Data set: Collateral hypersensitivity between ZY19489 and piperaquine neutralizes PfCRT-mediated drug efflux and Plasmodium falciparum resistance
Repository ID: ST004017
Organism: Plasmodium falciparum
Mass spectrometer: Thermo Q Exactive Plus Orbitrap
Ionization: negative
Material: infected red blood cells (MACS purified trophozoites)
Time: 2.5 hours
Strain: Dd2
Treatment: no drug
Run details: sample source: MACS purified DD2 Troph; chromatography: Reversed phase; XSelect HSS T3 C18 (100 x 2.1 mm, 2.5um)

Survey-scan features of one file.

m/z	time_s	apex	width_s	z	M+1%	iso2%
264.197	1080	2.0e6	7	1	18	1
353.282	1082	7.2e5	6	1	21	-
340.214	1083	2.2e6	8	1	19	2
499.304	1083	7.7e5	6	1	28	4
272.151	1084	1.2e6	6	1	14	-
282.208	1088	2.4e6	6	1	17	1
342.229	1088	8.8e5	8	1	19	-
253.156	1088	7.1e5	12	1	13	-
292.177	1090	8.2e5	8	1	15	-
359.292	1090	8.8e5	8	1	21	-
300.255	1092	9.7e6	6	1	18	1
270.135	1092	4.9e6	5	1	14	1
406.280	1092	1.1e6	6	1	18	-
266.176	1093	1.8e6	6	-	-	-
284.260	1094	4.6e7	3	1	20	1
389.288	1095	1.2e6	6	1	17	36
345.281	1095	8.3e5	6	1	16	77
346.277	1095	3.6e6	6	1	18	7
390.285	1095	2.4e6	6	1	18	2
569.527	1095	1.1e6	4	1	34	6
298.202	1096	4.1e6	5	1	17	1
348.165	1097	1.1e6	8	1	13	3
466.293	1097	1.0e6	5	1	23	3
513.428	1097	8.3e5	6	1	28	4
288.182	1099	3.3e6	7	1	15	-
340.214	1100	2.5e6	6	1	20	2
253.192	1103	1.1e6	6	1	16	-
332.170	1105	4.4e6	7	1	14	2
331.174	1105	2.2e6	7	1	10	27
443.314	1105	8.5e5	5	1	25	-
453.298	1106	1.2e7	4	1	26	4
475.280	1106	1.3e6	5	1	27	4
346.186	1108	7.4e5	2	-	-	-
469.329	1109	8.6e5	8	1	27	4
467.313	1109	8.1e5	5	1	27	-
258.171	1109	3.2e6	6	1	13	-
258.135	1109	1.7e6	6	1	13	-
272.151	1109	1.4e6	6	1	15	-
274.167	1109	7.4e5	7	1	15	-
302.198	1110	1.4e6	7	1	16	-
274.203	1112	1.6e6	6	1	15	-
296.187	1112	1.0e7	4	1	18	1
270.172	1114	8.7e5	8	1	16	-
437.303	1115	8.1e5	8	1	26	-
282.949	1117	8.5e5	4	-	-	-
298.203	1119	1.2e7	2	1	18	-
311.198	1119	2.5e6	5	1	18	-
264.197	1121	3.9e6	6	1	17	1
300.218	1121	1.0e6	6	1	16	-
298.203	1121	2.2e7	5	1	18	1
597.413	1121	7.8e5	5	1	33	7
404.228	1122	8.1e5	6	1	17	-
307.155	1123	2.2e6	5	1	18	-
268.192	1123	1.8e6	7	1	17	-
286.166	1123	8.8e5	6	1	15	-
268.156	1126	1.7e6	5	1	15	-
258.171	1126	1.3e6	6	1	14	-
356.209	1126	7.1e5	8	1	22	-
343.261	1127	7.6e5	6	1	20	-
282.208	1128	2.5e6	6	1	17	-
256.156	1128	1.3e6	7	1	14	-
282.172	1128	1.2e6	6	1	16	-
280.192	1130	8.0e6	6	1	18	1
312.219	1133	7.7e5	12	1	17	-
295.203	1133	1.3e6	11	1	17	-
342.302	1134	9.8e5	5	1	20	-
413.303	1134	7.2e5	5	1	24	-
306.193	1135	3.2e6	6	1	16	-
346.186	1136	1.2e6	5	1	14	-
266.213	1138	1.3e6	6	1	17	-
316.213	1138	2.5e6	6	1	17	-
253.145	1138	7.0e5	10	1	16	-
296.187	1139	7.7e6	8	1	17	1
298.275	1139	1.0e6	12	1	19	-
399.323	1139	8.0e6	6	1	24	3
339.302	1139	2.3e6	6	1	21	2
278.177	1139	1.1e6	6	1	19	-
338.198	1139	1.0e6	6	1	18	-
402.212	1139	9.1e5	6	1	18	-
375.279	1139	7.3e5	6	1	23	33
481.402	1140	9.6e5	4	1	26	-
328.286	1141	9.0e5	6	1	19	-
451.355	1142	7.7e5	5	1	27	-
342.229	1145	6.0e6	6	1	20	2
318.185	1145	7.9e5	6	1	16	31
282.208	1145	4.6e6	7	1	17	1
343.261	1145	1.2e6	6	1	21	-
328.214	1145	1.1e6	35	-	-	-
326.198	1146	9.7e5	9	1	18	-
366.302	1147	9.1e5	5	1	25	18
315.229	1148	1.2e6	16	1	19	-
342.302	1148	8.2e5	6	1	22	-
367.297	1148	7.3e5	17	1	23	-
348.201	1150	1.1e6	6	1	13	55
281.224	1151	2.9e6	6	1	17	-
310.203	1152	1.0e7	5	1	19	1
384.240	1152	1.3e6	5	1	21	-
385.271	1152	3.3e6	6	1	21	2
328.286	1154	8.4e5	5	1	23	-
381.277	1156	1.0e6	6	1	22	-
294.172	1156	6.9e5	10	1	20	-
374.309	1156	6.9e5	5	1	24	-
312.291	1156	5.8e6	5	1	21	2
354.229	1159	5.3e6	5	1	20	2
326.234	1159	3.1e6	5	1	21	-
280.192	1160	5.0e6	6	1	17	1
300.218	1160	1.1e6	10	1	19	-
383.256	1160	1.6e6	10	1	21	-
344.245	1160	1.0e6	20	1	21	-
254.176	1160	7.3e5	7	1	15	-
282.208	1161	5.0e6	6	1	16	-
396.324	1161	2.7e6	5	1	24	3
266.176	1161	9.4e5	19	1	16	-
284.223	1161	8.5e5	10	1	18	-
416.022	1161	1.7e7	5	1	10	5
402.007	1161	1.4e6	5	1	9	4
340.213	1162	1.9e6	16	-	-	-
256.192	1162	2.2e6	9	1	16	-
407.256	1162	8.7e5	6	1	23	-
284.187	1162	8.7e5	13	1	18	-
399.323	1163	8.3e6	6	1	24	3
296.187	1163	7.9e6	5	1	17	1
295.203	1163	1.7e6	9	1	16	-
293.176	1163	1.6e6	6	1	19	-
375.279	1163	9.2e5	6	1	22	35
314.198	1165	8.7e5	6	-	-	-
369.240	1166	5.2e6	5	1	21	3
309.219	1166	1.0e6	7	1	20	-
374.309	1166	1.0e6	7	1	19	-
278.177	1166	9.9e5	7	1	17	-
312.291	1166	8.7e6	7	1	21	2
348.266	1167	5.7e6	5	1	22	2
353.245	1167	4.9e6	5	1	20	2
397.308	1167	9.0e5	6	1	22	-
343.261	1168	1.8e6	6	1	20	-
384.243	1168	9.9e5	5	1	20	29
373.271	1168	7.6e5	11	1	21	-
276.161	1169	1.7e6	5	1	19	-
266.213	1169	1.4e6	9	1	19	-
342.302	1169	1.1e6	7	1	21	-
297.219	1169	9.6e5	6	1	17	-
342.229	1169	5.7e6	6	1	19	2
318.184	1169	1.6e6	5	1	17	35
269.187	1170	3.1e6	5	1	16	-
305.164	1170	8.8e5	5	1	15	32
473.219	1170	1.2e7	5	1	29	5
350.234	1172	1.4e6	6	1	22	-
314.198	1173	1.4e6	5	1	16	-
265.229	1174	6.0e6	5	1	17	1
341.245	1174	1.9e6	6	1	19	-
264.197	1174	1.2e6	7	1	17	-
380.245	1175	2.1e6	7	1	21	-
256.192	1176	2.3e6	5	1	15	-
388.324	1177	4.2e6	6	1	23	3
300.218	1177	1.2e6	11	1	18	-
653.621	1177	1.1e6	4	1	39	9
387.328	1177	1.1e6	5	1	19	88
326.307	1177	4.1e7	6	1	22	2
324.219	1177	1.0e6	7	1	18	-
650.476	1177	7.0e5	5	1	35	-
367.261	1178	8.6e7	5	1	23	2
473.285	1178	5.5e6	6	1	21	3
735.529	1178	5.4e6	3	1	43	11
472.289	1178	2.6e6	6	-	-	-
730.502	1178	1.7e6	4	1	43	11
382.260	1178	1.5e6	11	1	25	-
366.302	1178	1.3e6	6	-	-	-
716.487	1178	7.0e5	4	1	42	-
362.235	1178	2.7e6	6	1	22	-
295.239	1178	9.2e5	5	1	19	-
320.224	1178	7.5e5	6	1	20	-
662.585	1178	7.2e5	5	1	42	-
408.240	1179	1.1e6	6	1	27	-
395.292	1180	6.4e6	6	1	23	2
268.192	1180	1.9e6	6	1	18	-
263.129	1180	8.6e5	6	1	18	-
677.487	1181	2.1e6	4	1	43	9
383.256	1181	1.7e6	6	1	20	-
309.219	1182	5.5e6	5	1	18	-
335.271	1182	1.3e6	5	1	23	-
369.240	1182	3.7e6	5	1	21	14
345.196	1182	3.4e6	5	1	16	33
447.135	1183	2.4e6	5	1	19	-
299.234	1183	1.9e6	19	1	19	-
295.203	1183	1.4e6	6	1	16	-
415.318	1183	1.1e6	6	1	25	-
435.287	1183	9.8e5	13	1	25	-
391.274	1183	8.9e5	6	1	22	29
394.260	1184	6.5e6	5	1	24	3
334.239	1185	2.2e6	5	1	22	-
316.250	1186	2.6e6	5	1	18	-
329.245	1186	1.1e6	8	1	18	-
453.371	1186	7.1e5	6	1	29	-
280.192	1188	4.6e6	7	1	18	2
285.126	1188	8.3e5	5	1	16	-
270.208	1188	1.6e6	9	1	16	-
359.256	1188	8.8e5	7	1	19	-
354.229	1189	8.1e6	5	1	21	2
473.219	1189	8.5e6	5	1	30	4
282.208	1189	3.5e6	11	1	17	-
395.244	1189	1.9e6	5	1	22	-
342.229	1190	5.4e6	6	1	19	2
337.287	1190	1.9e6	5	1	20	-
609.522	1191	8.1e5	4	1	39	-
318.185	1191	7.4e5	6	1	20	31
432.331	1192	1.0e6	6	1	22	-
291.161	1192	6.9e5	5	1	18	-
326.307	1192	3.0e7	6	1	22	2
388.325	1192	3.4e6	5	1	21	4
252.161	1192	1.4e6	6	1	15	-
387.328	1192	8.6e5	5	1	13	83
437.339	1193	3.5e6	5	1	27	4
409.344	1193	3.1e6	9	1	27	3
357.313	1193	2.1e6	5	1	22	-
381.277	1194	5.2e6	5	1	24	2
254.213	1194	3.8e6	5	1	16	-
395.292	1194	2.9e6	6	1	24	-
313.250	1194	7.2e5	6	1	19	-
336.201	1196	4.3e6	5	1	13	-
335.205	1196	2.2e6	5	1	11	24
341.245	1196	1.4e6	6	1	18	-
292.194	1196	1.2e6	5	1	10	11
343.261	1196	1.0e6	6	1	19	-
461.361	1196	9.2e5	3	1	26	-
277.181	1198	3.7e6	4	1	18	-
332.187	1198	1.6e6	8	1	21	-
256.192	1198	7.1e5	10	-	-	-
279.208	1200	1.4e6	7	1	16	-
337.250	1200	8.0e5	6	1	22	-
316.250	1200	3.2e6	5	1	18	-
256.229	1200	8.3e5	6	1	18	-
282.208	1201	4.2e6	7	1	18	-
352.250	1201	8.3e5	9	1	21	-
394.261	1201	9.7e6	5	1	25	2
445.200	1201	3.5e6	5	1	24	3
312.219	1201	1.6e6	9	1	18	-
370.216	1201	7.1e5	5	1	20	33
360.240	1202	1.4e6	6	1	19	-
272.224	1203	2.1e6	5	1	17	-
369.276	1203	9.2e5	16	1	24	-
594.964	1203	8.9e5	5	1	13	-
308.200	1203	6.9e5	5	1	14	30
277.145	1204	3.0e6	6	1	17	-
320.224	1204	7.2e5	9	1	21	39
396.276	1204	5.2e6	7	1	23	2
321.219	1204	1.4e6	5	1	20	-
427.318	1205	7.3e5	9	1	26	-
453.371	1208	3.7e6	6	1	28	4
323.235	1208	1.2e6	5	1	20	-
383.256	1208	9.0e5	6	1	22	-
343.261	1209	1.5e6	6	1	20	-
413.303	1209	1.4e6	7	1	23	-
473.219	1209	1.8e6	6	1	30	4
353.282	1209	1.0e6	6	1	21	-
362.235	1209	8.2e5	6	1	21	-
401.339	1210	1.2e6	13	1	24	-
263.213	1210	7.7e6	5	1	18	1
257.166	1210	1.1e6	5	1	17	-
415.318	1210	9.4e5	17	1	25	-
332.245	1210	9.2e5	5	1	19	-
299.190	1210	7.4e5	5	1	20	31
428.874	1211	1.0e6	5	1	10	82
391.274	1211	9.0e5	5	1	21	28
488.896	1211	7.9e5	5	1	13	78
404.281	1212	1.1e6	5	1	25	-
371.329	1213	8.7e6	5	1	22	2
409.308	1213	2.3e6	5	1	24	3
328.214	1215	1.8e6	5	1	19	-
282.208	1216	1.5e7	5	1	17	1
342.229	1216	7.4e6	5	1	20	2
318.185	1216	2.8e6	5	1	17	34
299.234	1216	1.7e6	7	1	18	-
284.223	1216	3.6e6	11	1	17	-
324.219	1216	2.5e6	5	1	19	-
335.211	1216	1.4e6	7	1	16	31
449.303	1216	7.5e5	20	-	-	-
368.245	1217	8.9e5	7	1	21	-
279.208	1217	8.5e5	8	1	17	-
358.260	1218	9.3e5	6	1	22	-
554.527	1218	1.1e6	8	1	36	7
425.303	1219	3.6e6	5	1	25	3
361.271	1219	7.2e5	5	1	19	-
320.200	1219	6.9e5	9	1	18	33
344.245	1220	2.2e6	10	1	20	4
292.192	1220	2.0e6	5	1	18	-
351.266	1220	8.5e6	5	1	21	2
332.224	1220	2.2e6	5	1	22	-
393.277	1222	1.2e6	6	1	24	-
430.366	1222	8.5e5	6	1	27	-
356.245	1223	3.6e6	5	1	20	2
714.510	1223	7.4e5	90	-	-	-
394.308	1224	1.2e6	5	1	24	-
411.287	1225	1.8e6	10	1	23	-
326.234	1227	1.5e7	5	1	21	2
369.277	1227	1.8e6	6	1	22	-
270.208	1227	4.9e6	4	1	17	-
463.319	1228	2.5e6	5	1	28	4
389.259	1228	1.5e6	7	1	12	32
439.274	1228	7.3e5	6	1	32	33
272.223	1228	7.0e5	6	1	15	-
413.303	1229	4.8e6	9	1	24	3
423.324	1229	2.3e6	6	1	26	3
568.543	1229	1.0e6	9	1	38	7
265.148	1231	9.8e5	2	-	-	-
265.148	1233	3.9e6	4	1	13	5
357.277	1233	1.2e6	5	1	20	-
353.282	1233	9.0e5	10	1	22	-
302.234	1233	9.1e5	5	1	19	-
399.287	1234	6.2e6	5	1	24	3
354.266	1235	7.1e5	5	1	21	-
269.213	1236	8.0e5	6	1	16	-
343.297	1238	1.7e6	5	1	21	-
404.282	1238	1.2e6	5	1	25	-
280.192	1239	1.2e6	6	1	17	-
362.235	1239	7.1e5	5	1	25	-
453.371	1240	3.5e6	6	1	28	4
340.214	1240	1.3e6	5	1	21	-
340.250	1242	3.7e6	5	1	20	2
425.303	1242	1.4e6	8	1	23	-
344.245	1242	1.2e6	5	1	20	-
359.256	1242	8.1e5	5	1	17	-
365.282	1242	7.9e5	6	1	21	-
463.319	1243	1.2e6	6	1	28	5
298.203	1245	9.4e5	5	1	17	-
481.402	1245	9.1e5	14	1	31	-
457.402	1245	1.3e6	8	1	28	4
421.308	1248	7.5e5	9	1	25	-
427.282	1250	8.7e5	8	1	23	7
328.250	1250	8.3e5	5	1	20	-
284.224	1251	1.1e6	5	1	17	-
309.175	1251	7.1e5	5	1	16	-
385.308	1253	2.7e6	5	1	23	2
438.360	1253	1.9e6	8	1	28	4
412.271	1253	1.7e6	5	1	25	4
386.292	1253	1.6e6	6	1	21	-
441.334	1256	1.6e6	9	1	27	3
311.169	1257	9.7e5	8	1	20	5
568.507	1257	7.4e5	16	1	36	-
449.303	1260	1.0e6	5	1	28	-
457.402	1261	9.6e5	6	1	26	-
284.224	1263	6.4e6	5	1	17	1
421.308	1263	7.9e5	6	1	26	-
596.575	1266	6.9e5	7	1	37	8
371.292	1269	2.0e6	5	1	20	2
443.387	1270	8.4e5	5	1	26	-
773.536	1271	9.9e5	68	1	46	12
296.224	1273	1.3e6	5	1	18	-
455.387	1273	4.4e6	6	1	29	4
400.308	1273	2.1e6	6	1	24	3
354.266	1275	1.3e6	8	1	22	-
270.208	1275	7.0e5	6	1	16	-
457.402	1277	1.6e6	8	1	28	5
293.180	1279	2.2e6	5	1	15	5
481.402	1279	1.8e6	6	1	29	4
438.360	1279	5.2e6	6	1	28	4
344.245	1280	5.3e6	5	1	20	2
284.224	1280	9.5e5	6	1	18	-
325.185	1280	1.3e6	6	1	18	4
401.303	1280	8.6e5	7	1	24	-
397.308	1281	1.7e6	8	1	24	-
283.240	1283	3.4e6	6	1	18	-
413.376	1283	4.7e6	6	1	26	3
428.350	1284	1.7e6	6	1	26	3
272.224	1286	2.2e6	5	1	18	-
415.319	1289	1.4e6	7	1	24	4
400.308	1289	6.1e6	5	1	25	3
371.292	1289	1.6e6	5	1	22	-
374.235	1289	8.7e5	5	1	24	-
493.329	1290	8.8e5	5	1	28	5
469.366	1292	7.4e5	18	1	27	4
455.423	1292	1.1e6	9	1	29	4
674.185	1293	2.2e6	7	1	45	8
646.190	1293	1.8e6	7	1	40	8
319.228	1295	1.2e6	8	1	22	-
469.438	1296	1.4e6	8	1	29	5
427.319	1297	9.1e5	12	1	25	4
425.303	1297	7.5e5	5	1	25	-
290.177	1297	1.0e6	5	1	19	-
272.224	1298	1.2e6	5	1	16	-
413.376	1299	8.4e6	8	1	26	3
475.393	1299	1.5e6	8	1	27	4
481.402	1301	1.6e6	7	1	32	5
397.308	1301	9.5e5	9	1	24	-
526.460	1302	7.5e5	10	1	33	5
457.402	1303	3.6e6	9	1	29	4
433.358	1303	1.0e6	7	1	27	31
438.360	1305	1.1e7	6	1	28	4
432.386	1305	1.4e6	11	1	29	5
415.319	1306	3.9e6	6	1	23	-
391.275	1306	1.6e6	6	1	22	32
355.297	1306	7.9e5	6	1	21	-
455.423	1308	3.5e6	8	1	31	4
284.224	1309	3.7e6	5	1	17	1
483.381	1310	1.6e6	6	1	31	5
389.292	1312	1.8e6	8	1	23	-
427.391	1312	3.2e7	6	1	28	4
489.409	1312	5.3e6	6	1	26	4
254.249	1312	1.7e6	7	1	17	-
488.412	1312	1.2e6	6	-	-	-
533.415	1312	7.9e5	6	1	29	-
